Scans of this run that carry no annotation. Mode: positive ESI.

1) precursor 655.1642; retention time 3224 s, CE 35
207.022  0.92
287.101  0.88
288.059  0.02
329.119  0.21
351.074  0.05
353.162  0.02
369.075  1.00
395.297  0.06
431.160  0.04
449.240  0.08
479.293  0.09
480.291  0.02
517.155  0.02
619.337  0.02
637.190  0.17
638.268  0.06

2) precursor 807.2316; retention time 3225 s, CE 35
271.091  0.83
433.176  0.10
475.153  0.04
501.238  0.03
519.170  1.00
559.290  0.06
721.277  0.02
789.248  0.02

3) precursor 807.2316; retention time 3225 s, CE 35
271.076  0.75
272.165  0.04
433.113  0.08
475.136  0.03
501.213  0.02
519.160  1.00
520.171  0.08
559.270  0.06
721.218  0.02

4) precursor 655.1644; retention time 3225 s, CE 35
207.090  0.86
271.219  0.03
272.115  0.04
273.164  0.02
287.060  0.96
291.042  0.03
329.106  0.17
351.075  0.07
369.069  1.00
395.203  0.06
431.157  0.03
449.249  0.09
479.252  0.07
517.309  0.02
522.220  0.04
637.094  0.15

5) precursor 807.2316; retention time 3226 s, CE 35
271.126  0.69
272.112  0.40
433.132  0.06
434.222  0.06
475.158  0.02
476.163  0.03
502.298  0.02
519.199  0.53
520.199  1.00
521.212  0.07
559.236  0.02
560.251  0.09
722.120  0.03
790.261  0.04

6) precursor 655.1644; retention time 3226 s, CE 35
207.076  0.83
208.032  0.02
287.052  0.90
288.230  0.02
329.067  0.19
330.236  0.02
351.139  0.05
369.033  1.00
370.136  0.02
395.218  0.04
431.276  0.05
449.255  0.08
479.331  0.06
637.206  0.14
638.229  0.03

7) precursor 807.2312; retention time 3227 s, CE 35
271.095  0.84
433.116  0.09
475.149  0.05
501.173  0.03
519.167  1.00
559.328  0.05
721.214  0.02

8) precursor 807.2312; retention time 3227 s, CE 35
271.132  0.76
272.204  0.07
433.122  0.10
475.162  0.03
501.207  0.03
519.206  1.00
520.220  0.13
559.289  0.06
721.209  0.02
789.241  0.02

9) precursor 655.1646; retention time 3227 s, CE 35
207.103  0.90
271.309  0.04
272.172  0.05
273.150  0.03
287.087  1.00
291.228  0.03
329.182  0.20
351.159  0.06
369.071  0.99
395.138  0.05
431.180  0.03
449.145  0.08
479.340  0.05
517.113  0.03
520.197  0.02
522.080  0.05
619.304  0.02
637.203  0.12

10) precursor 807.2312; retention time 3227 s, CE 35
271.075  0.69
272.074  0.46
433.121  0.07
434.136  0.08
475.179  0.02
476.193  0.03
502.254  0.03
519.240  0.58
520.175  1.00
521.116  0.06
559.289  0.03
560.264  0.08
722.247  0.04
790.215  0.03

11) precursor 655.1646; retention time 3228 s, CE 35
207.054  0.87
208.017  0.02
271.267  0.02
287.076  0.97
288.203  0.03
329.100  0.26
330.211  0.03
333.254  0.03
351.224  0.05
369.061  1.00
395.130  0.07
413.174  0.03
431.178  0.04
449.232  0.09
479.347  0.07
619.210  0.03
637.220  0.18
638.305  0.05

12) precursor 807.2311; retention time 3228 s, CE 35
271.046  0.94
433.275  0.10
475.149  0.03
501.189  0.03
519.151  1.00
559.237  0.06
721.258  0.02
789.287  0.03

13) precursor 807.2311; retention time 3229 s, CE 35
271.127  0.73
272.174  0.04
433.111  0.08
475.178  0.03
501.221  0.02
519.198  1.00
520.207  0.09
559.290  0.07
721.150  0.03
789.255  0.02

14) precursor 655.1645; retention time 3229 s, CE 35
207.059  0.90
235.038  0.02
271.038  0.07
272.112  0.07
273.055  0.05
287.102  1.00
291.253  0.02
329.147  0.24
333.099  0.02
351.110  0.03
353.195  0.02
369.064  1.00
395.251  0.07
413.187  0.04
431.221  0.05
449.257  0.12
479.352  0.08
520.355  0.03
521.447  0.05
522.298  0.06
601.300  0.03
619.338  0.03
636.424  0.05
637.330  0.16

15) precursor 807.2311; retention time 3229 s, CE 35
271.095  0.71
272.109  0.47
273.170  0.03
433.154  0.06
434.081  0.07
475.181  0.02
476.253  0.03
502.174  0.03
519.173  0.58
520.178  1.00
521.236  0.09
559.232  0.03
560.290  0.07
722.216  0.03
790.250  0.04

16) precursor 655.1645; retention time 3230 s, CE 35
207.046  0.84
208.130  0.03
249.093  0.02
287.105  0.91
329.103  0.24
330.138  0.03
351.092  0.04
369.022  1.00
370.115  0.03
395.237  0.04
431.251  0.04
449.168  0.09
479.341  0.09
517.116  0.03
619.282  0.03
637.151  0.17
638.319  0.04

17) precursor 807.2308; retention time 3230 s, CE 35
271.053  0.86
433.184  0.10
475.204  0.04
501.234  0.03
519.159  1.00
541.367  0.02
559.369  0.05
721.234  0.02
789.377  0.03

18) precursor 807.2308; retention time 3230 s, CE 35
271.121  0.79
272.096  0.07
433.066  0.10
475.159  0.03
501.223  0.03
519.182  1.00
520.246  0.14
559.298  0.07
721.175  0.02
789.271  0.02

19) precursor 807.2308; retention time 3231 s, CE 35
271.145  0.70
272.092  0.44
433.194  0.07
434.163  0.07
475.216  0.02
476.191  0.03
502.228  0.03
519.223  0.54
520.156  1.00
521.181  0.04
560.289  0.07
722.302  0.03
790.204  0.03

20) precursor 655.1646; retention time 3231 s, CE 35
207.020  0.92
249.105  0.02
271.123  0.07
272.147  0.07
273.105  0.06
274.168  0.03
287.079  1.00
290.996  0.02
329.084  0.19
333.112  0.02
351.099  0.06
353.225  0.02
369.062  0.93
395.249  0.05
431.240  0.03
449.271  0.08
479.456  0.06
517.318  0.04
520.244  0.02
521.289  0.04
522.264  0.09
588.416  0.02
618.424  0.02
636.595  0.09
637.360  0.10

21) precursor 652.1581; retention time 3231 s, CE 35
271.074  1.00
272.153  0.14
433.144  0.06
475.125  0.03
519.139  0.61
520.243  0.14
565.212  0.06

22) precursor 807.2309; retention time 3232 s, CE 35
271.057  0.83
313.232  0.02
433.108  0.11
475.242  0.04
501.294  0.03
519.166  1.00
541.399  0.02
559.334  0.06
721.235  0.03
789.292  0.03

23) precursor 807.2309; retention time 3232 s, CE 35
271.108  0.82
272.183  0.08
433.102  0.08
475.214  0.04
501.172  0.03
519.181  1.00
520.169  0.15
559.281  0.06
721.166  0.02
789.290  0.02

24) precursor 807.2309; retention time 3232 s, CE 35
271.182  0.66
272.106  0.41
433.148  0.05
434.169  0.08
476.148  0.04
502.234  0.03
519.237  0.55
520.195  1.00
521.180  0.03
559.199  0.03
560.284  0.08
722.307  0.03
790.299  0.03

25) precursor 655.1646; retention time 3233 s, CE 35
207.034  0.79
271.120  0.07
272.068  0.09
273.192  0.07
274.221  0.05
287.096  1.00
291.038  0.03
329.170  0.18
333.099  0.02
351.108  0.05
369.040  0.96
395.201  0.05
431.211  0.04
449.254  0.07
479.275  0.07
517.232  0.02
520.101  0.03
521.161  0.03
522.198  0.11
619.273  0.03
636.264  0.07
637.261  0.16

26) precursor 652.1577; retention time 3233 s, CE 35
271.094  1.00
272.093  0.14
403.208  0.02
433.172  0.05
475.225  0.03
519.164  0.62
520.196  0.16
565.120  0.06

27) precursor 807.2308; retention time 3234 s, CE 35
271.031  0.92
433.128  0.09
475.136  0.03
501.236  0.03
519.123  1.00
559.297  0.06
789.263  0.02

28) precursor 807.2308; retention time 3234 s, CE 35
271.094  0.86
272.073  0.13
433.095  0.09
475.102  0.03
501.220  0.03
519.148  1.00
520.163  0.27
559.219  0.07
560.217  0.03
721.261  0.02
789.251  0.03

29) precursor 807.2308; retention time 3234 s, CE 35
271.141  0.68
272.135  0.42
433.141  0.05
434.123  0.06
476.182  0.03
519.216  0.54
520.177  1.00
521.216  0.03
559.278  0.02
560.317  0.07
722.255  0.03
790.184  0.03

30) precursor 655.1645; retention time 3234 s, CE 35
207.125  0.90
271.109  0.14
272.043  0.20
273.165  0.10
274.099  0.08
287.058  1.00
291.060  0.02
329.232  0.20
333.209  0.04
345.146  0.02
351.102  0.08
353.155  0.03
365.190  0.02
369.046  0.97
395.269  0.05
413.127  0.03
431.211  0.06
449.169  0.09
479.397  0.06
492.341  0.03
517.151  0.02
520.271  0.08
521.217  0.06
522.135  0.15
618.979  0.06
636.449  0.12
637.334  0.21

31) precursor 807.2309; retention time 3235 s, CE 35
271.083  0.91
433.186  0.11
475.209  0.03
501.094  0.03
519.164  1.00
559.355  0.05
721.203  0.02
789.287  0.03

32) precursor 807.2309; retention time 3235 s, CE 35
271.103  0.74
272.132  0.05
433.110  0.09
475.203  0.03
501.284  0.02
519.179  1.00
520.174  0.10
559.279  0.06
721.232  0.02
789.238  0.02

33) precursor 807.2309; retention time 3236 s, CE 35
271.084  0.68
272.099  0.48
433.121  0.06
434.107  0.08
475.194  0.02
476.288  0.03
502.221  0.02
519.192  0.56
520.195  1.00
521.193  0.05
559.251  0.03
560.311  0.08
722.213  0.03
790.246  0.04

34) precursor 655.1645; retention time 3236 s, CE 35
207.133  0.79
271.115  0.14
272.106  0.18
273.191  0.13
274.217  0.07
287.102  1.00
291.225  0.03
329.193  0.15
351.132  0.07
353.089  0.04
369.099  0.88
395.277  0.05
431.167  0.03
449.258  0.06
479.068  0.05
492.355  0.03
519.929  0.08
521.188  0.11
522.142  0.14
523.215  0.03
568.169  0.04
579.266  0.04
610.780  0.06
611.532  0.03
623.394  0.05
636.441  0.17
637.244  0.21
645.270  0.03

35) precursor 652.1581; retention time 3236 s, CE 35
271.089  1.00
272.092  0.14
403.310  0.02
433.118  0.05
475.221  0.03
519.163  0.63
520.217  0.15
565.153  0.05

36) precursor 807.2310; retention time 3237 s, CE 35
271.059  0.81
433.175  0.09
475.195  0.03
519.231  1.00
559.236  0.06
721.264  0.02

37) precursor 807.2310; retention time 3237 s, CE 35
271.074  0.79
272.175  0.08
433.164  0.09
475.188  0.04
501.216  0.02
519.118  1.00
520.157  0.17
559.272  0.07
721.255  0.02
789.212  0.03

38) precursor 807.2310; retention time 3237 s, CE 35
271.089  0.70
272.084  0.47
273.134  0.02
433.132  0.07
434.195  0.08
475.170  0.02
476.202  0.03
502.227  0.02
519.190  0.57
520.180  1.00
521.269  0.07
559.276  0.03
560.300  0.08
722.221  0.03
790.207  0.03

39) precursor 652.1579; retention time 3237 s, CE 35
271.037  1.00
272.090  0.15
403.156  0.02
433.157  0.04
475.190  0.03
501.173  0.02
519.143  0.62
520.211  0.13
565.189  0.05

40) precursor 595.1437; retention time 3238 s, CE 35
287.084  1.00
301.204  0.80
309.129  0.65
329.099  0.48
353.085  0.05
365.239  0.02
395.082  0.18
413.290  0.02
431.229  0.08
433.241  0.04
449.073  0.03
457.031  0.02
463.173  0.29
558.568  0.03
576.521  0.13
577.340  0.29

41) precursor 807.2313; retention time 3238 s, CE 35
271.075  0.83
433.107  0.09
475.161  0.03
501.247  0.02
519.134  1.00
559.322  0.07

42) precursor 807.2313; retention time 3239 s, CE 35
271.077  0.76
272.183  0.04
433.120  0.10
475.190  0.04
501.198  0.02
519.161  1.00
520.268  0.06
559.290  0.06
789.295  0.02

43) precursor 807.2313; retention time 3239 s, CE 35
271.097  0.71
272.066  0.49
433.129  0.05
434.122  0.08
475.307  0.02
519.196  0.58
520.199  1.00
521.205  0.05
559.256  0.03
560.257  0.08
722.277  0.03
790.145  0.03

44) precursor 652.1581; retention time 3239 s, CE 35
271.103  1.00
272.205  0.11
403.153  0.03
433.083  0.05
475.168  0.03
519.156  0.66
520.126  0.12
565.135  0.06

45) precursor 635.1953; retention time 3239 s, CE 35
255.148  0.03
271.124  1.00
433.180  0.15
503.091  0.03

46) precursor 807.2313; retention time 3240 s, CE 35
271.066  0.90
433.096  0.09
475.284  0.03
501.149  0.03
519.152  1.00
559.333  0.06
721.149  0.03
789.250  0.03

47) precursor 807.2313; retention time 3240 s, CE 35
271.087  0.79
272.089  0.05
433.101  0.09
475.186  0.03
501.209  0.02
519.179  1.00
520.271  0.09
559.305  0.06
721.243  0.02
789.337  0.03

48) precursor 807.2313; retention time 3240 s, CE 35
271.087  0.70
272.093  0.48
273.198  0.03
433.118  0.07
434.158  0.08
475.216  0.02
476.248  0.03
502.312  0.03
519.171  0.57
520.183  1.00
521.271  0.07
559.266  0.03
560.266  0.08
722.302  0.03
790.222  0.04

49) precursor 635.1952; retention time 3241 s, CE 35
255.131  0.04
271.061  1.00
433.185  0.16
473.262  0.03
503.127  0.03

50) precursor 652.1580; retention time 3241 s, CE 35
271.083  1.00
272.044  0.13
403.268  0.02
433.137  0.04
475.219  0.02
519.203  0.64
520.173  0.14
565.166  0.07

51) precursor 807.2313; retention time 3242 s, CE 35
271.094  0.84
433.110  0.10
475.172  0.04
501.133  0.03
519.159  1.00
559.240  0.06
721.305  0.03
789.142  0.03

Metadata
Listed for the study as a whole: Petroselinum crispum, blank sample
Instrument: LTQ-FT (Thermo Fisher Scientific)
This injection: cultivar: Paramount; organism: Petroselinum crispum; treatment: cultivation shelf grown, 34S labeled; tissue: shoot
Dataset: LC-MS analysis of parsley
